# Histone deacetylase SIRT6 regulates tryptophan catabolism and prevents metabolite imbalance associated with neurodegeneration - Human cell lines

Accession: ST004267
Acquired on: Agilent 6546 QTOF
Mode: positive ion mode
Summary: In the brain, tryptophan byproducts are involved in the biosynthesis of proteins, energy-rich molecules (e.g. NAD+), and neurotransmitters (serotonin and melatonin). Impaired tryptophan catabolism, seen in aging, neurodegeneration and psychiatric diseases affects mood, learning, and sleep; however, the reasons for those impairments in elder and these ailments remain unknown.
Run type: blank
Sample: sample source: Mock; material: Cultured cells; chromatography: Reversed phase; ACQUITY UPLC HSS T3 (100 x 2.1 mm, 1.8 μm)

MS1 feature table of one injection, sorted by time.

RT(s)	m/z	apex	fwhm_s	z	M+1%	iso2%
220	143.059	1.4e4	5	-	-	-
220	151.048	1.2e4	287	-	-	-
220	243.152	1.1e4	5	-	-	-
221	128.950	1.4e4	356	-	-	-
221	117.934	1.0e4	254	-	-	-
224	171.993	5.5e4	257	-	-	-
224	233.139	4.3e4	6	1	16	-
224	163.086	3.1e4	6	1	20	-
224	209.101	2.4e4	5	-	-	-
224	187.094	1.6e4	8	-	-	-
224	134.060	1.3e4	6	-	-	-
224	204.113	1.1e4	6	-	-	-
224	226.128	9.5e3	8	-	-	-
226	117.091	7.5e4	6	-	-	-
226	173.057	1.9e4	6	-	-	-
226	277.125	1.4e4	15	1	18	-
226	274.162	1.3e4	6	-	-	-
226	183.112	1.2e4	8	-	-	-
226	107.541	1.1e4	5	-	-	-
227	183.074	2.4e4	6	-	-	-
227	280.960	1.7e4	224	-	-	-
227	208.100	1.5e4	6	-	-	-
227	319.147	1.3e4	6	-	-	-
229	68.993	1.7e4	361	-	-	-
231	174.148	2.0e4	6	-	-	-
231	184.169	1.2e4	8	-	-	-
234	122.964	1.6e4	346	-	-	-
235	255.181	2.5e4	6	-	-	-
235	150.127	1.5e4	8	-	-	-
236	219.133	2.3e4	6	-	-	-
237	215.102	1.2e4	5	-	-	-
240	321.987	2.1e4	330	-	-	-
242	171.063	4.9e4	6	-	-	-
242	149.081	1.3e4	6	-	-	-
246	247.114	9.7e3	6	-	-	-
250	173.057	1.8e4	6	-	-	-
256	391.254	1.3e4	8	-	-	-
256	139.963	1.0e4	184	-	-	-
257	306.165	4.0e4	8	1	13	-
257	223.107	1.4e4	6	-	-	-
257	325.051	1.3e4	6	-	-	-
257	195.993	1.2e4	370	-	-	-
259	274.162	2.3e4	9	1	17	-
259	107.541	1.8e4	8	-	-	-
259	301.125	1.6e4	8	-	-	-
260	118.094	4.1e4	18	-	-	-
260	173.057	2.7e4	8	-	-	-
260	219.053	1.5e4	6	-	-	-
260	233.149	1.2e4	8	-	-	-
261	157.092	3.6e4	9	-	-	-
261	203.139	1.6e4	6	-	-	-
261	201.073	1.3e4	6	-	-	-
262	110.020	4.3e4	362	-	-	-
266	189.123	1.1e4	8	-	-	-
269	133.105	1.4e4	609	-	-	-
271	183.987	1.3e4	239	-	-	-
277	83.021	3.4e4	157	-	-	-
280	130.966	5.0e4	234	-	-	-
284	187.057	1.9e4	8	-	-	-
284	96.961	1.7e4	362	-	-	-
284	165.075	1.6e4	8	-	-	-
286	261.143	1.2e4	8	-	-	-
286	116.976	1.1e4	307	-	-	-
287	138.091	1.7e4	6	-	-	-
287	207.985	1.3e4	252	-	-	-
290	236.938	4.5e4	338	-	-	-
290	302.195	2.8e4	6	1	20	-
292	134.063	1.4e4	8	-	-	-
294	102.013	2.7e4	259	-	-	-
294	149.988	1.2e4	391	-	-	-
295	255.268	1.0e4	461	1	25	-
295	154.967	9.9e3	346	-	-	-
296	182.994	9.6e3	284	-	-	-
297	143.039	5.7e4	306	-	-	-
297	199.093	2.0e4	8	-	-	-
299	191.102	2.0e4	6	-	-	-
300	84.959	1.0e4	298	-	-	-
302	180.989	1.3e4	205	-	-	-
306	172.956	1.3e4	382	-	-	-
306	69.069	9.5e3	8	-	-	-
309	257.247	3.8e4	510	-	-	-
310	130.008	4.8e4	341	-	-	-
314	277.104	6.7e4	8	1	11	8
314	139.051	4.4e4	6	-	-	-
314	323.100	3.4e4	8	1	15	-
315	113.059	9.6e3	9	-	-	-
316	53.018	1.6e4	445	-	-	-
316	316.211	9.2e3	8	-	-	-
318	227.175	9.7e3	8	-	-	-
318	249.157	9.0e3	8	-	-	-
319	73.065	1.0e4	8	-	-	-
320	152.128	4.0e4	6	-	-	-
320	89.059	1.1e4	8	-	-	-
321	179.990	1.9e4	251	-	-	-
325	175.107	3.6e4	6	-	-	-
325	197.089	9.0e3	8	-	-	-
326	229.154	9.2e3	9	-	-	-
329	144.063	5.2e4	142	-	-	-
333	208.943	1.2e4	247	-	-	-
333	236.057	1.1e4	6	-	-	-
